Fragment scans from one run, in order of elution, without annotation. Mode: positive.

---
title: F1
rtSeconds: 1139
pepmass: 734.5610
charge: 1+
mass: [184.0009,185.0045,185.9979]
I: [100,27,11]

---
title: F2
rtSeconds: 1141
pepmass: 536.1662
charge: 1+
mass: [299.0628,415.0382,281.0522,149.0454,344.9777,167.0562,359.0298,223.0646,221.0852,239.0959,341.0189,326.9668,503.1099,225.0442,91.0576,147.0664,355.0707,297.0842]
I: [100,52,49,44,18,18,16,11,9,8,7,4,4,3,3,3,2,2]

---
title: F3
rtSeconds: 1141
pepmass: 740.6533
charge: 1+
mass: [183.9522,184.9835,722.6116,186.0179,599.5311]
I: [100,30,21,12,7]

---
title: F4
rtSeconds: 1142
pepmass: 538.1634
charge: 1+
mass: [301.0602,417.0359,299.0624,149.0452,283.0495,300.0633,281.0519,346.9748,361.0274,167.0559,151.0418,282.0522,416.0391,415.0369,223.0644,150.0447,221.0851,343.0170,344.9777,505.1060,359.0293,239.0950,345.9771,169.0524,91.0574,225.0621,360.0313,223.0827,241.0927,147.0661,168.0568,328.9643,357.0684,225.0434,341.0189,224.0645]
I: [100,84,77,68,46,40,36,25,25,22,19,17,13,11,11,10,10,10,10,9,9,8,8,6,6,6,6,5,5,4,4,4,4,3,3,3]

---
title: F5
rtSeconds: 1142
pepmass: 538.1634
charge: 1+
mass: [521.0696,505.0795,283.0419,281.0256,282.0288]
I: [100,42,17,12,5]

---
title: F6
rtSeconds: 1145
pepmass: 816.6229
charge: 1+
mass: [631.6008,758.6310,675.5874,630.6603,629.4612,757.9452,798.7344,605.5605,184.0313]
I: [100,65,15,14,10,9,4,3,2]

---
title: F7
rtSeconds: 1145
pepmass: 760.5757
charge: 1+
mass: [184.0740,185.0775,577.5648,186.0784,701.5570,146.9822]
I: [100,24,13,9,6,2]

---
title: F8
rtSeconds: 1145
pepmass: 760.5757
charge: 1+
mass: [183.9854,701.4661,184.9728,185.9722,577.5682,702.1497]
I: [100,93,23,7,4,4]

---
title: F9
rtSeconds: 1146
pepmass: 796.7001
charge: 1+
mass: [737.4032,183.9615,738.5034,361.3199,338.2874,317.0773,613.4511,255.2408,672.5745]
I: [100,88,9,8,5,3,3,3,2]

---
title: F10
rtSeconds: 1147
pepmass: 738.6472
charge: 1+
mass: [184.0632,721.6282,185.0499]
I: [100,17,14]

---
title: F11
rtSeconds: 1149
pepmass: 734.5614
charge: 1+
mass: [184.0811,185.0668,186.0607,350.2452]
I: [100,27,11,2]

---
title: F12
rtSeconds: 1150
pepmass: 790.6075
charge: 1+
mass: [649.5049,732.5060,605.5759,184.0773,731.5469,604.6091,648.5963,661.9434,617.6003,478.3831,603.6017]
I: [100,42,37,13,11,5,4,4,4,2,2]

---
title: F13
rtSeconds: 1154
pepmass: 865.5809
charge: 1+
mass: [680.6537,734.5816,605.6432,805.7145,527.4606,419.7542,767.7475,679.7155,761.5505,581.3503,570.4316,666.5167,732.7183,624.8436,185.1835,831.6854,526.2678,562.4980,735.6070,847.7195,255.2788,465.5554,238.1166,806.7700,700.4185,681.2544]
I: [100,63,28,9,9,8,7,7,6,5,5,5,4,4,4,4,3,3,3,3,3,2,2,2,2,2]

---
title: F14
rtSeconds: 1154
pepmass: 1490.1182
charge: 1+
mass: [758.5224,732.5062,772.5296,746.6226,915.6179,941.7181,1431.1294,759.2139]
I: [100,93,14,11,6,5,5,3]

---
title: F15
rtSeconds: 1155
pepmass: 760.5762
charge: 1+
mass: [184.0739,185.0775,186.0783]
I: [100,25,10]

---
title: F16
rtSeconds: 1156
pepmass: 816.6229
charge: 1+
mass: [631.6956,758.5804,675.6608,630.7836,629.6035,184.1121,756.6458,674.6669,732.6485,759.4574,478.3505]
I: [100,96,17,13,9,5,5,3,3,3,2]

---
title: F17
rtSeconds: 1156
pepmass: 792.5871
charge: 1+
mass: [183.9999,651.5425,607.5495,650.4971,649.5043,606.5560,605.5761]
I: [100,58,13,8,3,2,2]

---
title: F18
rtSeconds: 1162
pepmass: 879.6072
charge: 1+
mass: [792.6026,734.7007,790.4885,820.4379,615.0886,755.6777,606.5474,522.3488,505.4858,377.2902,607.4581,278.0125,284.3423,733.6582]
I: [100,51,33,25,24,23,19,18,17,16,15,12,8,5]

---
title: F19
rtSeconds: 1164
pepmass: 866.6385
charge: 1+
mass: [681.6926,681.0574,735.6992,848.5570,667.7179,725.5696,808.7800,224.1418,627.4205,536.5030,734.9901,566.1993,768.6736,483.4561,625.7305,811.7235,228.1288]
I: [100,28,28,8,7,6,4,4,4,3,3,3,3,3,3,2,2]

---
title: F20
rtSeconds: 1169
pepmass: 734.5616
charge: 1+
mass: [183.9903,185.0147,185.9824]
I: [100,29,11]

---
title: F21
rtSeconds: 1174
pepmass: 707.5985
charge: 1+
mass: [184.0738,185.0774,186.0783,124.9998]
I: [100,28,12,2]

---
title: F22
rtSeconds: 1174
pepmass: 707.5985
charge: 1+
mass: [184.0148,184.9770,185.9977,689.5958]
I: [100,30,16,6]

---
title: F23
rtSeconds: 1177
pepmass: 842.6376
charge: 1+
mass: [184.0015,657.5696,701.6092,784.7304,656.5341,531.4294,783.6030,283.1598,700.9443,560.3118,741.3847,558.2963,556.4713,357.0974,758.7559,504.4661,469.7039]
I: [100,32,25,8,6,6,4,4,4,4,3,3,3,3,2,2,2]

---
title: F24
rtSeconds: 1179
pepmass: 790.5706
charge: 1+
mass: [605.5455,184.0134,649.5005,550.3405]
I: [100,44,12,6]

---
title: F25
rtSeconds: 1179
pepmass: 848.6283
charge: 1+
mass: [184.0734,185.0774,223.0840,839.0846,186.0774,556.4881,212.2297,770.4034,487.3848,262.9974,95.9320,120.8360,335.1258]
I: [100,20,13,9,9,6,6,6,6,5,5,5,5]

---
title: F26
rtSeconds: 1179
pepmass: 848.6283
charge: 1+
mass: [790.5126,605.4739,184.0401,830.6501,223.0258,788.6777,606.2181,464.3549,255.1824,754.1799,564.2643,563.2787,476.3970,283.3459,831.5859,239.1410,583.9495,376.3256,373.4156,747.7211,566.1357,814.2971,697.4526,787.1381,663.6006,665.5113,311.2635,604.4360,341.3851]
I: [100,54,13,11,9,7,6,5,5,5,5,5,5,4,4,4,4,3,3,3,3,3,3,3,3,3,3,2,2]

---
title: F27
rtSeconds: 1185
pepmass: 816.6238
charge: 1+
mass: [631.5919,184.0305,758.5656,550.4360,675.5669,506.4475]
I: [100,72,12,11,7,2]

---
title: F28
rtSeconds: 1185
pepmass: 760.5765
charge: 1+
mass: [184.0739,185.0775,186.0783]
I: [100,26,11]

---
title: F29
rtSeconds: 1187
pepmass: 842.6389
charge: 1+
mass: [657.5380,783.6786,701.7056,748.6042,184.1349,824.7935,784.6461,227.2622,655.7109,728.5811,529.1743,560.3911,810.5690,782.7642,585.5984,659.7180,462.4670,749.6797,796.6844,526.7766,658.1946,702.3625,571.6643]
I: [100,35,22,16,11,11,9,8,7,6,6,5,5,5,5,5,4,4,3,3,3,2,2]

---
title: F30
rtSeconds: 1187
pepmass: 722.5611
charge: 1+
mass: [184.0740,185.0777,186.0786]
I: [100,28,12]

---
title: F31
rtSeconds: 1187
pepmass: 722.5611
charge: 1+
mass: [184.0257,185.0452,186.0194,364.2444,359.2676]
I: [100,32,14,12,4]

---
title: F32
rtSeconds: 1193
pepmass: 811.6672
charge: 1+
mass: [753.6057,184.0072,185.0760,186.0388,714.5394,631.6750]
I: [100,37,11,7,2,2]

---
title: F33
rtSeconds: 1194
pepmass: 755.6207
mass: [184.0739,185.0775,186.0783,755.6218]
I: [100,24,10,5]

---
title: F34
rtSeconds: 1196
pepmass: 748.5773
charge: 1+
mass: [184.0739,185.0775,186.0783]
I: [100,24,10]

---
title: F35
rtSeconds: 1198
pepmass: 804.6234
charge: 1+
mass: [184.0740,663.5298,619.5588,580.9714,662.2408,734.9282,603.6744,603.5732,135.1163,637.6831,197.0705,367.0936,177.9473,392.2827,717.8345,272.2269,336.2565,97.1014,172.2196,144.1050,128.9876,270.1866,109.9778,124.1439,124.9903]
I: [100,18,15,6,6,6,6,5,5,5,5,5,5,5,5,5,5,5,5,5,5,5,5,4,4]

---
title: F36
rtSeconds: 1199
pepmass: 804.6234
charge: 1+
mass: [746.5273,619.6192,663.5547,631.5828,605.6476,761.5743,786.4523,787.5783]
I: [100,50,45,18,11,5,3,2]

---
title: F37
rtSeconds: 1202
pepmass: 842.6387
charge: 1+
mass: [657.7094,701.6589,783.5243,629.6591,657.0281,782.5590,227.1874,799.0325,658.7098,184.1048,313.3513,689.0052,341.3275,655.5471,664.4413,283.3002,585.4775]
I: [100,58,29,5,5,5,4,4,4,4,3,3,3,3,3,3,2]

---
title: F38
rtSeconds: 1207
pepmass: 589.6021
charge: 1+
mass: [531.5350,513.6568,571.4838,532.3234,302.3132,483.0876,553.5206,260.1430,393.3431,229.2679,559.5644,323.3011]
I: [100,52,13,8,7,7,6,5,5,5,2,2]

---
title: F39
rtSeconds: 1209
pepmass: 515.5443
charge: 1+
mass: [272.3166,271.3133,290.3272,273.3200,289.3239,260.3165,291.3303,515.5451,259.3132,496.5310,497.5349,243.2520,242.2488,261.3199,121.1016]
I: [100,65,38,37,27,13,11,10,9,6,6,4,3,3,2]

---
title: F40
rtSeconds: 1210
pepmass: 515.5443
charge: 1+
mass: [272.2903,496.5607,271.2926,497.5297,273.2858,290.3197,484.5511,289.2894,485.5485,495.6024,243.2477,242.2590,291.2822,260.3207]
I: [100,92,69,63,28,16,13,11,11,6,4,4,3,2]

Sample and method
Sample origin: Homo sapiens
Acquired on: LTQ Orbitrap Velos
Strain: HEK293T-ACE2
Material: cells
Treatment: mock infection
Study: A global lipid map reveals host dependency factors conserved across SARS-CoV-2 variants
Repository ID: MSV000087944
